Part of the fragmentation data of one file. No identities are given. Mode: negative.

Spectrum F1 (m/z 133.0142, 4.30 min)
{131.0907, 999}

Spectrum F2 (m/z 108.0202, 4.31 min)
{102.0559, 999} {103.0398, 57}

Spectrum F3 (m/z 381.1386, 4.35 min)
{335.0347, 999} {309.0554, 122} {289.0291, 113} {227.0523, 109} {353.0453, 79} {209.0416, 40} {254.0130, 38} {281.0241, 22} {188.0414, 17} {200.0414, 11} {182.0309, 11}

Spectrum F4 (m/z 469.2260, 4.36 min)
{96.9600, 999} {291.0831, 964} {273.0724, 176} {159.1135, 23} {247.0933, 15} {203.1028, 14} {272.7162, 12} {143.0160, 11} {78.1024, 10}

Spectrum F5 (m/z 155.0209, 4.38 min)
{149.0608, 999} {148.9066, 725} {149.9946, 98} {150.0640, 49} {150.0182, 46} {105.0708, 43} {105.9549, 14} {106.0046, 12} {149.0242, 11}

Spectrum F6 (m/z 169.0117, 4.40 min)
{162.8390, 999} {119.0502, 310} {147.0452, 117} {163.0401, 111} {164.0716, 94} {135.0452, 50} {163.8395, 32} {134.0373, 17} {163.0039, 17}

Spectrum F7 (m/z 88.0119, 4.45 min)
{87.0087, 999} {87.0450, 18}

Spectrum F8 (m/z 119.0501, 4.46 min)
{117.0556, 999} {116.9284, 395} {99.9257, 57} {115.0400, 15} {99.0450, 12}

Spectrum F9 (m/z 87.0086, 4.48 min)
{87.0087, 999} {87.0199, 873} {87.0450, 48}

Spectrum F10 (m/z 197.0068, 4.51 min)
{144.0454, 999} {103.0400, 97} {189.0305, 88} {141.8679, 44} {145.0488, 29} {99.9257, 29} {188.0352, 28} {188.0179, 16} {188.0836, 14}

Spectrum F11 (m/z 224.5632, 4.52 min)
{211.0012, 999} {211.0279, 95} {167.1075, 54} {96.9600, 34} {149.0972, 32} {172.9580, 27} {78.9590, 26} {105.0014, 16} {81.0345, 16} {193.0174, 14} {210.9315, 14} {211.0613, 13} {124.0528, 13} {211.0969, 13}

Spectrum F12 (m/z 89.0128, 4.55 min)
{87.0087, 999}

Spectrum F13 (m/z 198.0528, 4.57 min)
{131.0826, 999} {189.0306, 108} {131.0462, 70} {120.0454, 58} {189.0411, 34} {113.0356, 34} {146.0247, 29} {164.0353, 29} {114.0196, 18} {132.0860, 17} {108.0422, 12} {190.0146, 11}

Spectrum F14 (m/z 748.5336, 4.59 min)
{521.4199, 999} {503.4097, 111} {521.3563, 38} {459.4198, 13} {297.2428, 11} {477.4303, 11}

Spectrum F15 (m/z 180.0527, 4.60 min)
{154.9474, 999} {172.9579, 174} {155.9469, 45} {112.9992, 35} {173.0196, 17} {158.0372, 14} {97.0043, 13} {173.1183, 12} {76.9700, 12}

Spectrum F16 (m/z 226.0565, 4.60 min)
{211.0699, 999} {183.0749, 78} {165.0643, 19} {212.0734, 17} {126.0171, 16} {163.0490, 13} {113.0719, 11} {149.0332, 10}

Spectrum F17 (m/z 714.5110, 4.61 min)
{432.3121, 999} {512.2682, 261} {96.9600, 98}

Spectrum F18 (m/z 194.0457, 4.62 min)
{104.0352, 999} {186.0383, 11}

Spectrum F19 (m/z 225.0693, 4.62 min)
{212.0022, 999} {80.9651, 292} {79.9574, 229} {132.0454, 74} {153.0557, 10}

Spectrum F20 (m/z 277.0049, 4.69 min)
{257.0601, 999} {144.0125, 919} {170.0645, 331} {110.0246, 186} {146.0280, 70} {179.0826, 60} {257.0964, 53} {143.0047, 49} {213.0701, 40} {167.0462, 38} {220.8454, 30} {257.1400, 27} {257.1757, 22} {257.2391, 18} {139.0513, 16} {256.9792, 14}

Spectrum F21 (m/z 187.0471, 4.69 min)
{96.9696, 999} {78.9590, 149} {179.0561, 31} {179.0126, 19}

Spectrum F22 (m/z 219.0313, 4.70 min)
{127.0012, 999} {141.0168, 217} {126.9051, 33} {97.2297, 13}

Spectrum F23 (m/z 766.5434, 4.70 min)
{349.0026, 999} {525.0336, 788} {269.0454, 528} {167.0211, 189} {445.0774, 76} {349.0243, 35} {113.0246, 33} {175.0250, 18} {84.0574, 16} {510.6738, 16} {292.7789, 15} {99.9336, 15} {475.2455, 15} {454.1697, 14} {517.3491, 14} {260.0290, 14} {135.0650, 14} {149.1716, 13}

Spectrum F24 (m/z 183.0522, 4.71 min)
{174.9373, 999} {156.9267, 958} {94.9805, 144} {96.9599, 30} {76.9699, 18}

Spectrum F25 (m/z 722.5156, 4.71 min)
{186.0383, 999} {104.0352, 303} {141.0169, 180} {268.0411, 52} {223.0198, 23} {290.0227, 15}

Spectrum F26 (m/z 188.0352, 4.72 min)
{180.0527, 999} {135.0313, 724} {163.0262, 379} {137.0468, 122} {165.0291, 116} {137.0231, 83} {180.0288, 73} {122.0234, 26} {136.0767, 24} {181.0562, 21} {92.0255, 19} {118.0660, 12} {112.0517, 11} {110.0358, 10}

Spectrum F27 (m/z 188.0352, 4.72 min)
{180.1029, 999} {180.8785, 308} {180.0336, 236} {181.0868, 165} {116.0718, 96} {116.9344, 94} {135.9285, 88} {180.0666, 70} {79.9573, 67} {181.0506, 56} {180.0746, 53} {181.1062, 48} {80.9650, 45} {137.0968, 36} {136.0766, 35} {137.0604, 22} {114.9361, 19} {136.0405, 18} {122.0370, 13} {181.0009, 11} {179.9186, 10}

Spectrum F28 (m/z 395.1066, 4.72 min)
{345.0021, 999} {326.9920, 356} {301.0082, 291} {255.0071, 284} {257.0204, 87} {285.9891, 75} {169.0069, 64} {259.0019, 42} {231.0070, 37} {283.0020, 29} {103.9201, 28} {298.9970, 25} {212.9966, 24} {256.0151, 22} {300.0051, 22} {228.9873, 21} {203.9599, 20} {275.0332, 19} {158.9624, 17} {227.9843, 15} {286.9972, 14} {197.9732, 13} {113.9645, 13} {99.9489, 12} {241.9998, 11} {140.9755, 11} {169.9421, 11} {240.9915, 11} {256.9863, 10}

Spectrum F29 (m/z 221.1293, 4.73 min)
{128.0352, 999} {168.0778, 39} {210.0885, 33} {210.0383, 14} {166.0985, 13} {129.0383, 12}

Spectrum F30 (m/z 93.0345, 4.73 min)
{93.0345, 999} {80.9052, 82}
